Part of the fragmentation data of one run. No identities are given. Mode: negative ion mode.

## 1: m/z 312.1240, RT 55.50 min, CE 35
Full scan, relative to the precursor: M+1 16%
intense (>30%): 134.984, 177.995, 297.131, 298.143. moderate (10-30%): 136.015, 148.068, 176.014, 177.065, 179.026. faint (<10%): 253.227, 269.283, 270.200, 285.151, 295.198.

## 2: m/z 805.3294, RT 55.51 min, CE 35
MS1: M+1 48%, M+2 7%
intense (>30%): 761.391, 762.415. moderate (10-30%): 403.206. faint (<10%): 374.021, 375.419, 404.152, 581.288, 596.412, 718.369, 743.350, 787.358, 788.500.

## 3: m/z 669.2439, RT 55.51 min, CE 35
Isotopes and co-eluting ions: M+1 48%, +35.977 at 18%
intense (>30%): 506.331, 519.271, 533.368, 534.401. moderate (10-30%): 507.341, 520.161, 532.643. faint (<10%): 327.296, 353.432, 448.229, 490.467, 491.294, 624.099, 633.822.

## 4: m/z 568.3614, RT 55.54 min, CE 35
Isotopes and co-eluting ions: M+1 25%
intense (>30%): 508.400.

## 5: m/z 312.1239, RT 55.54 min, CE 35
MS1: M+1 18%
intense (>30%): 135.041, 177.997, 297.155. moderate (10-30%): 147.948, 176.011, 177.074, 179.009, 270.170, 298.205. faint (<10%): 136.059, 148.998, 189.988, 271.127, 296.339.

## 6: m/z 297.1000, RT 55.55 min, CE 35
intense (>30%): 178.020. moderate (10-30%): 176.087, 176.984, 253.032. faint (<10%): 132.994, 147.957, 190.095, 279.028.

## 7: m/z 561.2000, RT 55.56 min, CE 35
intense (>30%): 508.344, 509.452. moderate (10-30%): 492.753, 496.836, 510.455, 515.348, 524.437, 525.370, 542.866. faint (<10%): 446.964, 488.927, 530.495, 531.346, 543.883.

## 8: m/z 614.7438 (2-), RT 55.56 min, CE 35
intense (>30%): 571.321. moderate (10-30%): 511.426, 527.396, 555.426, 569.064, 597.172. faint (<10%): 509.384, 553.226, 585.455.

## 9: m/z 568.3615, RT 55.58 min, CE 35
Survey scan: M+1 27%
intense (>30%): 508.408.

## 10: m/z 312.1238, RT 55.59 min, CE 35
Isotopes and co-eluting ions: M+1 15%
intense (>30%): 134.971, 178.014, 297.131, 298.219. moderate (10-30%): 147.971, 176.032, 177.169, 179.085, 270.160. faint (<10%): 135.929, 190.058, 191.113, 253.114, 271.218.

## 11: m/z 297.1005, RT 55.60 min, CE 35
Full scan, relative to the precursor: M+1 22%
intense (>30%): 177.993. moderate (10-30%): 148.024, 176.019, 177.028, 253.077. faint (<10%): 190.118, 279.127.

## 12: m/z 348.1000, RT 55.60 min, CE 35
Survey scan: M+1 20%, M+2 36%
intense (>30%): 312.146. moderate (10-30%): 329.230, 330.131.

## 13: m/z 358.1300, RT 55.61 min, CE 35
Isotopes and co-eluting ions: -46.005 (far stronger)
intense (>30%): 312.226, 314.264, 322.183, 339.299, 340.354. moderate (10-30%): 257.284, 259.058, 294.995, 313.130, 323.081, 341.391, 342.125, 343.113. faint (<10%): 215.154.

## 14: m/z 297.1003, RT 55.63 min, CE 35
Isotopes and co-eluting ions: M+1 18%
intense (>30%): 177.993. moderate (10-30%): 176.014, 177.044, 253.095. faint (<10%): 132.978, 147.934, 189.963, 191.026.

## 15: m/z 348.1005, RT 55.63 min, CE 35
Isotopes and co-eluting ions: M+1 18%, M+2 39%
intense (>30%): 312.216. faint (<10%): 298.309, 329.288, 330.135.

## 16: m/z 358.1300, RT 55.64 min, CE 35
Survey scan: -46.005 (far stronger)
intense (>30%): 312.148, 339.390. moderate (10-30%): 313.082, 314.187, 322.134, 340.239, 341.368, 343.190. faint (<10%): 283.321, 299.696, 320.304, 342.158.

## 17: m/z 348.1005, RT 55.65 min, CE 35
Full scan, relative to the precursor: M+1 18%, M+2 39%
intense (>30%): 312.228, 313.997. moderate (10-30%): 314.918. faint (<10%): 260.070, 276.303, 298.325, 324.691, 332.340, 335.154.

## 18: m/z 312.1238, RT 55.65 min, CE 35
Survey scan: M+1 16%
intense (>30%): 134.949, 135.943, 178.022, 179.016, 298.128, 299.139. moderate (10-30%): 149.017, 177.103, 180.070, 271.249, 297.097. faint (<10%): 148.089, 176.000, 254.148.

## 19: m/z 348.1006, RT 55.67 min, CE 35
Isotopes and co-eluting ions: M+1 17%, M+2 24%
intense (>30%): 312.133. moderate (10-30%): 329.308.

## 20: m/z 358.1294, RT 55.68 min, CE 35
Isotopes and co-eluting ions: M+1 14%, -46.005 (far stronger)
intense (>30%): 312.262. moderate (10-30%): 322.095, 340.340. faint (<10%): 265.200, 283.327, 285.800, 313.252, 314.289, 323.025, 341.413, 342.238, 343.366.

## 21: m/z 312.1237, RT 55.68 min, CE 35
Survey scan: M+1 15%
intense (>30%): 134.966, 178.020, 179.021, 298.151, 299.153. moderate (10-30%): 135.981, 149.042, 177.103, 180.056, 271.143. faint (<10%): 148.083, 176.014, 191.138, 297.189.

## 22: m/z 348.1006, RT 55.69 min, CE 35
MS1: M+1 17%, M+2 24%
intense (>30%): 312.157, 314.029. faint (<10%): 271.934, 304.031, 306.148, 314.940, 335.203.

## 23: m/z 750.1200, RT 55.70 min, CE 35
intense (>30%): 402.152, 438.045. moderate (10-30%): 387.149, 436.988.

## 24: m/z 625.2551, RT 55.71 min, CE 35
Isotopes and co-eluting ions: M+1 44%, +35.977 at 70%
intense (>30%): 312.128. moderate (10-30%): 294.156, 529.237, 556.712, 607.118, 608.032. faint (<10%): 276.000, 311.004, 326.123, 455.229, 537.258, 578.821, 581.064, 606.061.

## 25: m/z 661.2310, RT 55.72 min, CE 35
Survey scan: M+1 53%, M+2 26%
intense (>30%): 349.386, 476.014, 524.502, 542.166, 553.387, 601.054, 614.771, 617.281, 618.681, 631.529, 642.758, 643.526, 645.769, 646.750.

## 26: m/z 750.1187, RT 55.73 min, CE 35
intense (>30%): 402.135, 438.073. moderate (10-30%): 437.057. faint (<10%): 387.125.

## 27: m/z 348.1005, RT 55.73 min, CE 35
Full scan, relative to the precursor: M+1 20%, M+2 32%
intense (>30%): 312.143. moderate (10-30%): 314.098. faint (<10%): 305.911, 331.087, 332.055.

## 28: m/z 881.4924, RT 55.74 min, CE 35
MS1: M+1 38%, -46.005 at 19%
intense (>30%): 578.545, 679.359, 732.616, 793.378, 807.441, 822.034, 823.086, 835.014, 845.445, 849.466, 863.224. moderate (10-30%): 640.497, 773.668, 866.307.

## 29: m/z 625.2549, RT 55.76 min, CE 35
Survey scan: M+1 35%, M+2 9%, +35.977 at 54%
intense (>30%): 312.334. moderate (10-30%): 579.032, 581.226. faint (<10%): 529.019, 564.448, 589.067, 595.292, 607.150, 608.247.

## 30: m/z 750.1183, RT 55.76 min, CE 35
intense (>30%): 402.072, 438.094. moderate (10-30%): 387.015, 436.910.

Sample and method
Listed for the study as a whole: food metagenome, blank sample
Mass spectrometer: LTQ-FT (Thermo Fisher Scientific)
Run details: organism: food metagenome; food: Pork sausage Vienna
Dataset: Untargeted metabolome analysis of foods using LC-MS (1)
